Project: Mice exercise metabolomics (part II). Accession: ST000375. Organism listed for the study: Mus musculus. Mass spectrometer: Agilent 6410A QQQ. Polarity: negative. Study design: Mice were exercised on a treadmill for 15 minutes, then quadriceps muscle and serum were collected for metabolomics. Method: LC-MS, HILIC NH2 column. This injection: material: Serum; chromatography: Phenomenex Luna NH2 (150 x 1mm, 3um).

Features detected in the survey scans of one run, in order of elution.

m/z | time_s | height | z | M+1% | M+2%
415.220 | 350 | 1.2e3 | - | - | -
259.128 | 351 | 1.9e3 | - | - | -
419.210 | 351 | 1.6e3 | - | - | -
521.275 | 351 | 1.4e3 | - | - | -
130.999 | 351 | 1.2e3 | - | - | -
339.196 | 352 | 1.9e3 | - | - | -
493.266 | 352 | 1.6e3 | - | - | -
489.275 | 352 | 1.6e3 | - | - | -
277.139 | 352 | 1.5e3 | - | - | -
377.204 | 352 | 1.5e3 | - | - | -
273.131 | 352 | 1.5e3 | - | - | -
467.249 | 352 | 1.3e3 | - | - | -
143.078 | 353 | 1.5e3 | - | - | -
176.990 | 353 | 1.4e3 | - | - | -
311.169 | 353 | 1.4e3 | - | - | -
469.249 | 353 | 1.4e3 | - | - | -
403.210 | 354 | 1.9e3 | - | - | -
477.256 | 354 | 1.5e3 | - | - | -
445.243 | 354 | 1.4e3 | - | - | -
421.220 | 355 | 2.2e3 | - | - | -
87.016 | 355 | 1.6e3 | - | - | -
318.160 | 355 | 1.6e3 | - | - | -
272.891 | 355 | 1.4e3 | - | - | -
165.031 | 356 | 1.9e3 | - | - | -
251.138 | 356 | 1.8e3 | - | - | -
481.247 | 356 | 1.4e3 | - | - | -
185.093 | 357 | 2.4e3 | - | - | -
389.201 | 357 | 2.4e3 | - | - | -
433.242 | 357 | 1.7e3 | - | - | -
331.162 | 357 | 1.7e3 | - | - | -
435.230 | 357 | 1.7e3 | - | - | -
379.200 | 357 | 1.4e3 | - | - | -
475.278 | 357 | 1.2e3 | - | - | -
453.239 | 357 | 1.2e3 | - | - | -
337.209 | 358 | 1.7e3 | - | - | -
315.160 | 359 | 1.6e3 | - | - | -
311.173 | 360 | 1.7e3 | - | - | -
509.278 | 360 | 1.3e3 | - | - | -
415.229 | 360 | 1.2e3 | - | - | -
176.936 | 360 | 1.2e3 | - | - | -
211.073 | 362 | 1.8e3 | - | - | -
493.259 | 362 | 1.5e3 | - | - | -
539.280 | 362 | 1.4e3 | - | - | -
295.167 | 362 | 1.4e3 | - | - | -
251.136 | 363 | 2.0e3 | - | - | -
495.261 | 363 | 1.2e3 | - | - | -
417.223 | 364 | 1.6e3 | - | - | -
99.052 | 364 | 1.2e3 | - | - | -
291.126 | 365 | 1.3e3 | - | - | -
401.216 | 365 | 1.3e3 | - | - | -
334.155 | 365 | 1.2e3 | - | - | -
131.001 | 365 | 1.2e3 | - | - | -
727.999 | 365 | 1.2e3 | - | - | -
377.198 | 366 | 1.4e3 | - | - | -
338.904 | 366 | 1.3e3 | - | - | -
431.229 | 367 | 2.0e3 | - | - | -
359.180 | 367 | 2.0e3 | - | - | -
503.264 | 367 | 1.3e3 | - | - | -
475.266 | 367 | 1.3e3 | - | - | -
217.111 | 367 | 1.2e3 | - | - | -
393.212 | 367 | 1.2e3 | - | - | -
451.232 | 368 | 1.4e3 | - | - | -
539.288 | 368 | 1.3e3 | - | - | -
155.953 | 369 | 2.4e3 | - | - | -
361.192 | 369 | 1.9e3 | - | - | -
419.220 | 369 | 1.8e3 | - | - | -
261.138 | 369 | 1.2e3 | - | - | -
275.120 | 370 | 2.4e3 | - | - | -
286.109 | 370 | 1.7e3 | - | - | -
351.224 | 371 | 2.2e3 | - | - | -
345.168 | 371 | 2.2e3 | - | - | -
405.216 | 371 | 1.9e3 | - | - | -
215.099 | 371 | 1.7e3 | - | - | -
467.246 | 371 | 1.5e3 | - | - | -
230.996 | 371 | 1.3e3 | - | - | -
301.161 | 371 | 1.3e3 | - | - | -
415.224 | 371 | 1.2e3 | - | - | -
241.118 | 372 | 2.3e3 | - | - | -
251.139 | 372 | 1.7e3 | - | - | -
387.208 | 372 | 1.6e3 | - | - | -
493.264 | 372 | 1.4e3 | - | - | -
170.840 | 372 | 1.2e3 | - | - | -
297.042 | 372 | 1.2e3 | - | - | -
289.135 | 373 | 2.1e3 | - | - | -
435.231 | 373 | 1.8e3 | - | - | -
311.174 | 373 | 1.6e3 | - | - | -
416.268 | 373 | 1.2e3 | - | - | -
225.093 | 374 | 1.8e3 | - | - | -
299.165 | 374 | 1.6e3 | - | - | -
525.283 | 374 | 1.3e3 | - | - | -
507.279 | 374 | 1.3e3 | - | - | -
361.194 | 375 | 1.8e3 | - | - | -
287.119 | 375 | 1.3e3 | - | - | -
387.201 | 376 | 1.7e3 | - | - | -
198.962 | 377 | 1.2e3 | - | - | -
211.079 | 378 | 1.6e3 | - | - | -
363.198 | 378 | 1.4e3 | - | - | -
379.210 | 378 | 1.4e3 | - | - | -
297.147 | 378 | 1.3e3 | - | - | -
521.276 | 378 | 1.3e3 | - | - | -
